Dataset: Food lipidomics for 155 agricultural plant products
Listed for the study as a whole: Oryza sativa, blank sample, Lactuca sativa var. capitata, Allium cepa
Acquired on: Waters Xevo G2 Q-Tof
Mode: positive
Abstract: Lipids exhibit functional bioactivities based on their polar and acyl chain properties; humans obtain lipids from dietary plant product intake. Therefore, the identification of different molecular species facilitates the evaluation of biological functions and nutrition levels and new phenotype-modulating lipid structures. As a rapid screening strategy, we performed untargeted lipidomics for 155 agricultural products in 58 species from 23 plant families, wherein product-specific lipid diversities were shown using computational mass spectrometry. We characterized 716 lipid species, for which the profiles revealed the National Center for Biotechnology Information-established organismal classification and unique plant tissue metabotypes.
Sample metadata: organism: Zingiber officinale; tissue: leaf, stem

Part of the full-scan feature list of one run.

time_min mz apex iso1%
2.62 367.2494 3.7e2 -
2.63 786.4947 1.7e3 -
2.63 367.2647 6.1e2 -
2.63 169.1368 4.5e2 -
2.63 787.4850 3.9e2 -
2.65 427.2755 3.8e2 -
2.65 825.5335 3.6e2 -
2.66 283.2287 1.6e3 -
2.66 411.2867 9.3e2 -
2.66 567.3813 4.7e2 -
2.67 345.2759 8.9e2 -
2.67 385.2791 4.2e2 -
2.67 361.2754 3.9e2 -
2.68 229.1959 1.1e3 -
2.68 207.1664 6.1e2 -
2.68 483.3395 4.6e2 -
2.68 379.2607 3.2e2 -
2.69 464.3393 1.5e3 -
2.69 496.3616 1.0e3 30
2.69 149.0246 3.9e2 -
2.69 425.2661 3.6e2 -
2.69 391.2824 3.1e2 -
2.70 345.2826 6.7e2 -
2.70 1071.9068 4.6e2 -
2.71 221.1550 9.3e2 -
2.71 509.3604 5.5e2 -
2.71 975.5562 4.3e2 -
2.72 986.6098 1.6e3 -
2.72 585.4192 9.2e2 -
2.72 147.9342 6.4e2 -
2.72 367.2653 5.6e2 -
2.72 773.5138 3.4e2 -
2.73 193.1630 4.1e2 -
2.73 991.5474 3.9e2 -
2.74 489.3465 4.7e2 -
2.75 1157.0138 1.6e3 186
2.75 279.1970 1.5e3 -
2.75 163.0763 1.1e3 -
2.76 137.0612 1.3e3 -
2.76 804.5426 1.0e3 65
